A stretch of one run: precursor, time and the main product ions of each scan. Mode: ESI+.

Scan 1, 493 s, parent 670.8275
99.0813 / 781
101.0931 / 636
108.0843 / 478
115.0776 / 672
117.0943 / 951
125.1327 / 381
133.0822 / 448
157.1240 / 581
159.1335 / 726
166.1245 / 418
175.1328 / 811
184.1651 / 375
195.1499 / 394
200.9486 / 424
224.1676 / 375
233.1729 / 999
233.2038 / 388
234.1761 / 375
244.1698 / 424
262.1953 / 388
290.7225 / 490
310.2364 / 375
310.8985 / 412
322.7224 / 400
337.1117 / 418
349.2562 / 466
383.2190 / 472
513.8785 / 442

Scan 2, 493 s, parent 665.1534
87.0442 / 321
98.9204 / 285
101.0951 / 424
116.0919 / 315
175.1278 / 769
181.1241 / 400
186.1288 / 497
218.9283 / 315
233.1753 / 375
247.2060 / 448
255.1685 / 388
258.1748 / 333
284.2682 / 357
287.1881 / 394
319.2323 / 394
337.1046 / 999
340.3876 / 369
353.0843 / 369
354.0922 / 345
371.2432 / 339
380.2363 / 285
447.3021 / 309
466.3476 / 321
483.3703 / 315
483.8948 / 309
554.3581 / 303
564.3954 / 285
589.3638 / 333

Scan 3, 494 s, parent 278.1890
91.0506 / 566
117.0662 / 79
150.0295 / 362
160.1178 / 496
191.0834 / 346
192.0601 / 291
193.0890 / 134
203.0872 / 134
219.9882 / 535
221.1100 / 346
233.1327 / 999
234.1273 / 464
235.1138 / 338
236.9217 / 472
256.9751 / 354
259.2233 / 126
262.1278 / 338
262.2340 / 535
271.8716 / 299

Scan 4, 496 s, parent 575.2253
108.0894 / 211
115.0809 / 191
137.0253 / 215
157.1211 / 211
175.1310 / 250
200.9512 / 191
231.0804 / 211
233.0846 / 593
233.1853 / 320
247.0105 / 238
251.9934 / 277
252.1922 / 308
254.1754 / 246
261.1118 / 410
291.2172 / 195
294.2441 / 191
337.1047 / 784
338.1103 / 304
339.3282 / 195
365.1352 / 999
366.1441 / 523
384.3752 / 199
468.3195 / 273
474.8593 / 215
479.2138 / 203
499.4352 / 219
527.9966 / 250
573.4125 / 308

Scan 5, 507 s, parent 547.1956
84.0911 / 109
87.0478 / 127
88.0448 / 131
127.1127 / 139
173.1489 / 183
175.1311 / 145
202.0913 / 137
215.7661 / 127
231.0890 / 165
232.0818 / 101
233.0761 / 191
242.2229 / 121
256.9783 / 93
269.9479 / 101
291.0681 / 107
337.1038 / 999
337.1536 / 97
338.1080 / 371
361.1515 / 101
383.9935 / 95
387.3742 / 93
418.2394 / 135
487.3201 / 101
491.3170 / 111
507.0204 / 101
532.4001 / 103
545.3684 / 93
545.5010 / 125

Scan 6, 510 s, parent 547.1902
101.0930 / 179
105.0728 / 289
160.0297 / 211
163.1478 / 222
172.0354 / 204
184.8886 / 186
209.1140 / 193
229.0723 / 151
233.0773 / 295
233.1792 / 190
239.0805 / 162
243.2943 / 193
255.2285 / 190
262.8265 / 193
274.9644 / 225
301.8071 / 193
330.2392 / 197
337.0215 / 165
337.1031 / 999
338.1078 / 587
339.1098 / 218
365.1286 / 155
413.2700 / 155
418.3285 / 281
429.8887 / 211
540.9140 / 172
544.3869 / 218
545.3799 / 285

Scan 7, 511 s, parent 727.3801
96.9219 / 73
98.9165 / 64
101.0612 / 95
117.0922 / 64
147.0980 / 77
166.1272 / 73
206.1413 / 88
216.9242 / 77
255.1115 / 65
263.2396 / 71
266.1697 / 90
273.0959 / 88
291.1159 / 73
291.1770 / 92
317.8559 / 75
337.1058 / 999
338.1070 / 337
338.1520 / 65
339.1100 / 136
351.4118 / 93
365.1673 / 89
423.7213 / 67
467.6967 / 77
505.3349 / 71
542.7844 / 81
642.5939 / 65
721.4203 / 85
725.5790 / 178

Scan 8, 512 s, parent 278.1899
81.9720 / 211
91.0538 / 934
100.0108 / 49
105.0730 / 512
130.0884 / 495
151.1493 / 495
161.9974 / 49
178.0793 / 569
179.0861 / 325
180.0904 / 447
184.8889 / 439
191.0821 / 503
205.1379 / 382
216.0906 / 430
220.1212 / 357
221.1517 / 585
233.1352 / 999
234.1348 / 495
242.0004 / 430
242.8454 / 357
246.1400 / 292
261.1475 / 268
276.1660 / 390

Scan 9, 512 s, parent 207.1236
110.9771 / 360
124.0832 / 464
131.0674 / 456
147.1366 / 48
150.0638 / 296
165.1176 / 823
166.0976 / 328
170.1014 / 48
190.1039 / 240
207.1267 / 999

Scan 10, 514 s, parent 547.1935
124.0875 / 138
163.0972 / 91
168.0335 / 113
175.0259 / 85
175.1416 / 97
215.1359 / 79
216.0348 / 111
233.0774 / 229
267.1497 / 129
337.1035 / 999
338.1079 / 239
345.0055 / 40
353.1127 / 91
365.9992 / 59
379.1709 / 97
393.2058 / 107
421.8979 / 103
509.3864 / 69
520.3350 / 83
531.4602 / 83
545.3803 / 77
545.4174 / 59

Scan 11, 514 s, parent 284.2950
101.9383 / 286
105.0321 / 333
107.0298 / 40
109.0983 / 433
125.0948 / 166
148.9917 / 226
167.1123 / 326
173.7842 / 300
187.1117 / 253
208.1007 / 366
216.9179 / 300
226.8515 / 193
234.8092 / 120
235.2023 / 400
236.1147 / 286
238.8778 / 400
241.1382 / 360
242.1331 / 100
242.2773 / 333
243.1550 / 173
245.0899 / 273
249.1459 / 260
251.1958 / 333
267.1638 / 413
268.1871 / 466
269.2037 / 286
284.2982 / 999

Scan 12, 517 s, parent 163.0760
105.0333 / 999
107.0360 / 256
163.0738 / 653

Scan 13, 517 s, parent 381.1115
120.9893 / 740
162.9094 / 474
191.9004 / 482
200.1688 / 439
219.1342 / 370
229.8645 / 560
231.1229 / 181
231.1894 / 431
252.8842 / 465
252.9822 / 344
275.1263 / 284
297.2423 / 344
311.1789 / 258
312.1123 / 301
313.1597 / 388
332.9653 / 370
336.2961 / 267
336.3945 / 164
339.1198 / 560
339.1820 / 431
361.2838 / 362
363.3194 / 319
379.1517 / 164
379.2206 / 284
381.1087 / 999

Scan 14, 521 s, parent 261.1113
82.9484 / 240
90.9785 / 120
97.0824 / 182
109.0671 / 294
113.0598 / 225
123.9414 / 252
158.9604 / 217
175.9765 / 244
176.0636 / 159
177.1096 / 151
184.1003 / 166
203.1127 / 256
205.1690 / 23
218.1315 / 39
225.9692 / 23
227.1600 / 81
251.1422 / 155
259.2777 / 139
261.1140 / 999

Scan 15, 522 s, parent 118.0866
101.2549 / 167
104.2288 / 132
118.0883 / 999

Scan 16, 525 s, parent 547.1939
83.0824 / 65
99.1161 / 78
117.0877 / 75
124.0852 / 72
203.0531 / 64
216.9267 / 67
232.0665 / 67
233.0802 / 149
234.0968 / 62
259.8252 / 65
283.2621 / 179
284.2611 / 78
286.8375 / 89
288.1284 / 92
308.8965 / 86
337.1041 / 999
337.1530 / 139
338.1086 / 133
339.1223 / 84
344.8687 / 77
365.1264 / 67
369.8729 / 67
497.4070 / 65
499.3951 / 69
526.3353 / 81
528.3757 / 82
529.1757 / 92
545.3057 / 71

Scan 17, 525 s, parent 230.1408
131.0604 / 118
139.0243 / 58
144.9839 / 85
148.0879 / 185
158.0643 / 98
161.0170 / 114
162.0554 / 134
172.0850 / 134
184.8886 / 80
190.9102 / 98
216.1633 / 129
230.1395 / 999

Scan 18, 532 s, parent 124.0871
74.8914 / 15
124.0872 / 999

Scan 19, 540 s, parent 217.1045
80.9507 / 160
90.9804 / 229
133.9319 / 193
158.9628 / 229
161.1861 / 177
174.0725 / 124
176.0793 / 269
199.1238 / 180
201.1008 / 152
217.1066 / 999

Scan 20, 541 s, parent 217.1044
90.9845 / 181
127.0791 / 115
133.9273 / 212
134.8422 / 19
136.0498 / 103
153.9455 / 147
155.0722 / 184
158.0944 / 150
160.0826 / 190
165.0883 / 172
170.9630 / 175
217.1052 / 999

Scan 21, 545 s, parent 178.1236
108.0668 / 226
111.0902 / 140
114.9553 / 115
119.0464 / 198
120.0503 / 162
136.0685 / 126
137.1069 / 205
162.1060 / 162
178.1209 / 999

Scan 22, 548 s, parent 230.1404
91.9405 / 22
92.9803 / 253
108.0482 / 205
125.8809 / 175
128.0693 / 138
137.0603 / 194
148.0808 / 164
149.0839 / 209
171.0748 / 171
172.1086 / 171
184.8904 / 429
185.8847 / 149
189.1092 / 235
190.1092 / 101
190.1284 / 123
190.9049 / 220
191.1411 / 209
199.1211 / 127
201.1120 / 239
212.1057 / 201
230.1394 / 999

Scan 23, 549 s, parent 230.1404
99.0470 / 41
107.0464 / 124
124.0743 / 118
146.0631 / 124
148.0881 / 230
149.0646 / 138
162.0151 / 81
184.1112 / 158
184.8862 / 106
185.0267 / 79
187.0960 / 102
189.0993 / 38
212.1029 / 145
216.8948 / 14
230.1417 / 999

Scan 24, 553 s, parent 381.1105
101.0591 / 999
106.9517 / 772
108.9447 / 653
167.0429 / 559
206.1239 / 559
211.2092 / 373
223.8615 / 320
249.0831 / 346
252.8936 / 293
253.1055 / 706
301.2723 / 693
311.1788 / 719
322.1439 / 573
335.2833 / 493
363.3051 / 693
364.3203 / 892
365.2884 / 653
379.1167 / 320
379.2136 / 626
379.3102 / 453

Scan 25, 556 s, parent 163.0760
105.0337 / 999
106.0390 / 451
163.0772 / 923

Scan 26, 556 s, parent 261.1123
80.9458 / 607
90.9749 / 381
95.8759 / 321
123.0778 / 678
125.0306 / 523
134.0173 / 428
152.0722 / 714
202.1369 / 369
203.0621 / 999
217.0122 / 595
225.1516 / 369
227.1664 / 654
242.1058 / 476
244.1172 / 535
245.1308 / 166
250.1797 / 428

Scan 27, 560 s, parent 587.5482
87.0237 / 30
89.0604 / 31
95.0832 / 34
98.9164 / 31
117.0985 / 56
137.1068 / 44
144.1140 / 38
157.1610 / 35
175.1364 / 31
203.1297 / 31
260.1522 / 33
262.2501 / 40
265.1164 / 32
273.1908 / 30
281.2511 / 62
283.2614 / 49
285.2004 / 31
331.2697 / 31
376.2579 / 47
380.7439 / 33
387.2841 / 31
447.2938 / 53
459.3210 / 30
471.3745 / 30
505.3275 / 44
516.3458 / 32
585.5667 / 40
587.5489 / 999

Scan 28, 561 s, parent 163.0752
90.9747 / 647
105.0332 / 522
116.9738 / 363
122.0652 / 999
144.9719 / 670
147.0882 / 409
148.0831 / 409
163.0764 / 942

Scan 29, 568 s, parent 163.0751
105.0325 / 895
122.0760 / 381
148.0925 / 228
153.9502 / 242
163.0728 / 999

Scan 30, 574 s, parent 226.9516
90.9762 / 999
135.0408 / 164
149.0572 / 218
151.1076 / 164
158.9650 / 244
181.9704 / 284
184.0895 / 164
185.9742 / 266
186.0962 / 244
187.1253 / 262
210.1532 / 218

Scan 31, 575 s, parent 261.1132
107.9655 / 133
109.1107 / 290
121.0527 / 298
126.9134 / 86
126.9940 / 149
134.1046 / 176
137.1068 / 204
144.8786 / 165
162.0808 / 196
164.0531 / 231
167.0840 / 215
173.0591 / 161
176.0583 / 208
183.1010 / 231
184.1093 / 200
187.1416 / 251
188.1055 / 235
189.0910 / 59
203.1127 / 184
214.0846 / 27
216.0845 / 259
218.1436 / 106
220.1239 / 169
233.1399 / 196
261.1115 / 999

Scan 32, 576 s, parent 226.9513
90.9768 / 446
139.9848 / 191
141.9886 / 159
149.0961 / 159
158.9653 / 999
160.8734 / 131
160.9667 / 247
180.0636 / 251
211.1053 / 199
226.9522 / 175

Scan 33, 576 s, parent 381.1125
87.0442 / 513
90.9729 / 442
96.9239 / 336
115.1109 / 583
128.9482 / 371
141.0970 / 539
145.0989 / 354
158.9605 / 345
195.1219 / 336
221.1338 / 645
246.1555 / 504
249.0048 / 300
261.1473 / 380
311.0107 / 371
312.0457 / 327
334.3160 / 460
335.2835 / 999
337.1008 / 345
339.1198 / 460
341.1178 / 416
347.1876 / 610
363.3105 / 380
365.3000 / 433
366.2999 / 530
379.1426 / 504
379.1827 / 477
379.2232 / 513
379.2756 / 362

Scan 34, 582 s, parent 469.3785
108.0235 / 150
125.0771 / 150
152.1162 / 201
229.8345 / 126
233.0733 / 143
243.9432 / 130
249.1430 / 164
272.8824 / 126
273.1353 / 188
275.1165 / 211
287.1764 / 147
287.2387 / 218
288.1727 / 188
301.2312 / 225
321.0819 / 170
324.9510 / 177
326.0090 / 198
337.1036 / 222
344.2568 / 130
366.1327 / 184
408.6526 / 140
417.3256 / 194
421.3514 / 222
431.0442 / 143
466.7771 / 191
467.2926 / 160
467.3755 / 126
469.3762 / 999

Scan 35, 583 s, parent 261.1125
125.0972 / 229
138.1026 / 152
176.0716 / 185
184.1042 / 305
201.1206 / 205
202.1452 / 189
205.0838 / 160
211.0158 / 165
214.0354 / 249
217.1203 / 185
221.2048 / 24
225.1544 / 205
259.0892 / 116
261.1158 / 999

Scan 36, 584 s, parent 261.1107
85.0655 / 212
118.0880 / 140
122.0631 / 222
138.9073 / 108
160.0877 / 153
161.1937 / 20
167.1097 / 170
174.8577 / 52
184.0977 / 330
202.0575 / 121
202.1196 / 137
207.1384 / 153
225.1483 / 118
244.1759 / 127
245.1366 / 170
246.1616 / 180
261.1113 / 999

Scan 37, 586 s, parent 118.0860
100.0824 / 158
118.0858 / 999

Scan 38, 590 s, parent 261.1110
88.0522 / 244
105.0748 / 221
143.1610 / 164
161.1104 / 278
169.0890 / 160
173.1139 / 214
176.1585 / 278
202.1393 / 111
207.1411 / 69
218.1483 / 133
219.1105 / 156
220.1563 / 153
225.1124 / 191
226.1066 / 130
240.1298 / 233
243.1642 / 240
259.0921 / 99
261.1132 / 999

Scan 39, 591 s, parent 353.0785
90.9778 / 999
101.0611 / 362
137.0580 / 548
145.1468 / 362
158.9604 / 999
177.1122 / 548
183.1037 / 398
188.9571 / 300
191.1604 / 460
216.9192 / 469
218.9185 / 495
226.9516 / 849
238.0460 / 469
268.1611 / 866
287.1643 / 248
293.1405 / 451
294.1420 / 345
296.1705 / 283
299.2814 / 477
311.1823 / 416
319.1895 / 362
331.9720 / 300
334.3049 / 310
351.0761 / 460
351.1587 / 477
351.2114 / 964
351.2681 / 548
353.0774 / 796

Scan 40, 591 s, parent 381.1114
117.0899 / 908
145.0869 / 878
151.0637 / 469
152.0964 / 727
158.9629 / 833
164.0658 / 848
174.9444 / 591
175.0364 / 515
176.0643 / 787
176.8161 / 363
195.1218 / 712
213.1172 / 651
213.9276 / 697
229.0033 / 923
230.1448 / 530
242.9226 / 908
250.8683 / 697
261.1664 / 939
311.0035 / 681
311.1332 / 424
312.0385 / 802
319.2286 / 500
323.1544 / 999
335.2870 / 697
335.9170 / 591
338.1028 / 454
339.1673 / 348
363.3138 / 802

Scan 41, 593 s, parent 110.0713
86.5441 / 197
93.0417 / 133
108.5219 / 130
110.0707 / 999

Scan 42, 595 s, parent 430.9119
90.9749 / 371
119.0988 / 152
158.9624 / 326
162.0528 / 171
170.0907 / 137
183.0955 / 168
186.0716 / 139
188.9733 / 131
195.0939 / 163
216.0346 / 108
218.9191 / 113
226.9529 / 999
227.9549 / 142
229.9516 / 116
233.0699 / 87
246.1395 / 181
266.9383 / 147
279.1897 / 174
294.9473 / 134
295.1960 / 150
354.2076 / 121
362.9301 / 155
363.9217 / 116
365.1321 / 108
366.1434 / 95
372.1586 / 82
415.2361 / 116
429.2924 / 315

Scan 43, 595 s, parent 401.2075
86.0768 / 372
116.0703 / 672
184.9805 / 690
188.1162 / 654
208.8812 / 390
218.9191 / 372
221.1039 / 418
235.0375 / 300
247.0822 / 672
255.1269 / 372
259.0919 / 309
276.0334 / 372
283.2866 / 345
298.1165 / 463
319.2212 / 390
360.1920 / 481
361.1965 / 254
385.1314 / 345
399.2366 / 254
399.3077 / 999
401.2118 / 472

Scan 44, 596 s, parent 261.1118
90.9766 / 697
96.0840 / 766
107.0482 / 546
118.0921 / 743
125.0324 / 546
149.0643 / 755
170.1399 / 70
184.0947 / 209
201.1146 / 267
202.1081 / 836
202.1279 / 534
203.0899 / 407
204.1223 / 534
207.1353 / 476
215.0803 / 650
215.1503 / 836
218.0964 / 685
218.1434 / 999
244.1632 / 314
259.1239 / 256

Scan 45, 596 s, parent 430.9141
82.0961 / 112
90.9765 / 299
141.0190 / 135
157.0838 / 153
158.9653 / 326
160.1858 / 137
176.0635 / 105
225.7451 / 144
226.9533 / 999
242.2847 / 100
276.0336 / 96
290.9664 / 125
292.8546 / 107
294.9382 / 205
295.0016 / 96
304.2329 / 125
308.9526 / 105
315.9659 / 121
320.8643 / 135
327.0611 / 103
362.9265 / 356
365.1060 / 98
365.1384 / 212
366.1399 / 110
374.1287 / 139
395.2739 / 96
412.4261 / 98
429.3088 / 107

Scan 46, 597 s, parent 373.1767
148.0058 / 470
192.9868 / 549
213.1152 / 999
231.1440 / 382
234.8853 / 362
237.0441 / 539
238.9761 / 480
251.0351 / 353
271.1648 / 578
271.1936 / 216
272.1503 / 500
302.1666 / 490
303.1245 / 294
313.1937 / 607
334.0651 / 460
337.2407 / 304
337.2699 / 549
355.2000 / 431
371.1629 / 500

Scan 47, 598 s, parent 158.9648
90.9777 / 999
97.9639 / 270
98.9718 / 423
100.0744 / 270
117.9649 / 368
118.9623 / 368
119.0621 / 375
130.9650 / 340
135.9669 / 402
141.9589 / 520
148.9602 / 229

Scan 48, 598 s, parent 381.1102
129.1062 / 333
172.9572 / 677
173.9888 / 644
176.9484 / 591
190.1312 / 440
193.0118 / 741
225.0529 / 440
236.9066 / 526
242.9320 / 462
244.0952 / 580
244.1263 / 419
244.8474 / 526
245.7191 / 526
247.1264 / 376
298.8484 / 376
309.1660 / 354
312.9101 / 365
318.8595 / 505
331.2230 / 612
339.2078 / 408
341.2206 / 569
356.8130 / 344
358.8172 / 494
363.1718 / 440
364.3243 / 430
376.8639 / 322
379.1711 / 398
381.1125 / 999

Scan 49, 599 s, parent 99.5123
78.0023 / 273
78.9991 / 209
79.0150 / 370
87.0033 / 999
88.0039 / 620
88.0252 / 347
90.9501 / 182
91.9976 / 182
96.0088 / 394
97.0096 / 729
97.0280 / 752
98.0064 / 549

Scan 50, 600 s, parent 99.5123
74.9379 / 637
77.9971 / 898
87.0034 / 898
88.0038 / 999
88.9987 / 941
90.9502 / 637
96.0102 / 912
97.0085 / 999

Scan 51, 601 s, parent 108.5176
77.9954 / 482
86.0087 / 633
87.0034 / 999
88.0281 / 606
89.9407 / 285
90.9521 / 553
96.0063 / 580
96.0199 / 518
98.0128 / 401
99.9373 / 196

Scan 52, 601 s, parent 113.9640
90.9976 / 544
99.0055 / 890
100.9413 / 136
111.0107 / 517
112.0182 / 401
113.9648 / 999

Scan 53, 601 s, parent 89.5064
77.9989 / 208
79.0185 / 275
86.0069 / 204
87.0033 / 999

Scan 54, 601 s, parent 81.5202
78.9586 / 150
79.0180 / 999

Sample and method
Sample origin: Homo sapiens
MS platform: maXis
Preparation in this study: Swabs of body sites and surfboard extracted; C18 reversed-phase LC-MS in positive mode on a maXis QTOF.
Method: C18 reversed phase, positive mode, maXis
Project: Surferbiome Ireland
